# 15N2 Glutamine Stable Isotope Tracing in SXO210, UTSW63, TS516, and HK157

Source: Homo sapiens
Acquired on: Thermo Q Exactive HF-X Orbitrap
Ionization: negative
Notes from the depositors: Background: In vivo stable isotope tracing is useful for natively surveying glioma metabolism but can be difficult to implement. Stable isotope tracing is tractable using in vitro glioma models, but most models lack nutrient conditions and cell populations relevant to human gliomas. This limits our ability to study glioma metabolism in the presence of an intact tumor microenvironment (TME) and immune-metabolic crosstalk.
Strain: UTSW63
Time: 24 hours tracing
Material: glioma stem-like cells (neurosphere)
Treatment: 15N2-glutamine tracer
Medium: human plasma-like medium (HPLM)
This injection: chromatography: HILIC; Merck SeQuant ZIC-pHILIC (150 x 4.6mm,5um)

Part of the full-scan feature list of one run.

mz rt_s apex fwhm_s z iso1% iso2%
159.029 383 2.8e4 19 - - -
346.956 383 2.6e4 22 - - -
344.958 384 2.6e5 64 - - -
328.984 384 1.7e5 67 - - -
307.112 384 1.1e5 8 - - -
368.976 384 6.5e4 67 - - -
256.995 384 5.6e4 18 - - -
338.998 384 5.3e4 8 - - -
156.954 384 5.2e4 49 - - -
334.895 384 4.9e4 87 - - -
400.998 384 4.7e4 44 - - -
498.901 384 4.1e4 57 - - -
229.134 384 3.7e4 7 - - -
157.005 384 3.5e4 25 - - -
314.927 384 3.0e4 11 - - -
278.929 385 1.8e5 105 - - -
410.987 385 8.3e4 63 - - -
352.104 385 4.3e4 28 - - -
564.930 385 3.6e4 43 - - -
540.912 385 3.2e4 62 - - -
87.047 385 3.0e4 28 - - -
427.018 385 3.0e4 21 - - -
231.978 385 2.9e4 36 - - -
237.992 386 4.6e4 15 - - -
362.930 386 3.0e4 48 - - -
148.970 386 2.7e4 11 - - -
564.873 388 3.5e4 30 - - -
280.927 388 2.9e4 60 - - -
145.970 388 2.7e4 27 - - -
360.932 389 1.7e5 62 - - -
152.002 389 1.1e5 7 - - -
478.983 389 3.7e4 21 - - -
177.040 389 3.0e4 117 - - -
269.248 389 2.8e4 28 - - -
198.038 390 1.3e5 7 - - -
74.025 390 1.1e5 9 - - -
173.056 390 9.7e4 40 - - -
381.009 390 4.1e4 19 - - -
72.009 390 3.4e4 49 - - -
284.029 390 3.3e4 21 - - -
236.861 390 2.8e4 14 - - -
143.021 391 1.1e5 112 - - -
360.989 391 1.1e5 62 - - -
548.957 391 3.3e4 39 - - -
359.014 391 3.1e4 19 - - -
294.903 391 2.9e4 50 - - -
157.035 391 2.8e4 42 - - -
145.999 391 2.6e4 19 - - -
201.049 392 7.8e4 8 - - -
524.938 392 5.5e4 35 - - -
129.031 392 3.7e4 7 - - -
115.053 393 4.8e5 7 1 5 -
199.033 393 2.7e5 8 - - -
212.032 393 1.0e5 8 - - -
197.056 393 1.0e5 8 - - -
278.986 393 1.0e5 88 - - -
251.101 393 7.9e4 6 - - -
218.006 393 7.5e4 55 - - -
114.033 393 6.0e4 7 - - -
172.014 393 5.6e4 8 - - -
200.030 393 5.2e4 7 - - -
215.007 393 4.6e4 7 - - -
317.997 393 3.5e4 5 - - -
214.049 393 3.4e4 9 - - -
141.028 393 3.3e4 13 - - -
235.973 393 3.2e4 60 - - -
151.061 395 5.0e5 8 - - -
111.020 395 1.9e5 15 - - -
196.072 395 1.8e5 7 - - -
198.074 395 1.7e5 8 - - -
115.059 395 1.7e5 7 - - -
256.067 395 1.1e5 8 - - -
345.015 395 1.1e5 58 - - -
114.078 395 5.5e4 6 - - -
154.048 395 5.1e4 7 - - -
338.070 395 4.6e4 7 - - -
272.045 395 4.4e4 6 - - -
458.909 395 4.2e4 47 - - -
253.117 395 3.5e4 5 - - -
263.958 395 3.4e4 18 - - -
117.068 395 3.3e4 6 - - -
580.905 395 3.1e4 33 - - -
400.000 395 2.7e4 6 - - -
155.009 396 1.3e5 7 - - -
156.007 396 6.3e4 6 - - -
112.017 396 6.1e4 7 - - -
141.008 396 4.3e4 41 - - -
458.966 396 4.0e4 9 - - -
220.887 397 9.1e4 27 - - -
147.066 398 2.2e5 7 - - -
213.013 398 7.5e4 7 - - -
214.010 398 5.7e4 7 - - -
150.017 398 5.3e4 6 - - -
238.094 399 3.7e5 5 - - -
105.019 399 3.2e5 5 - - -
140.986 399 2.5e5 7 - - -
202.987 399 1.7e5 9 - - -
210.038 399 1.0e5 8 - - -
211.035 399 8.6e4 6 - - -
128.959 399 7.9e4 6 - - -
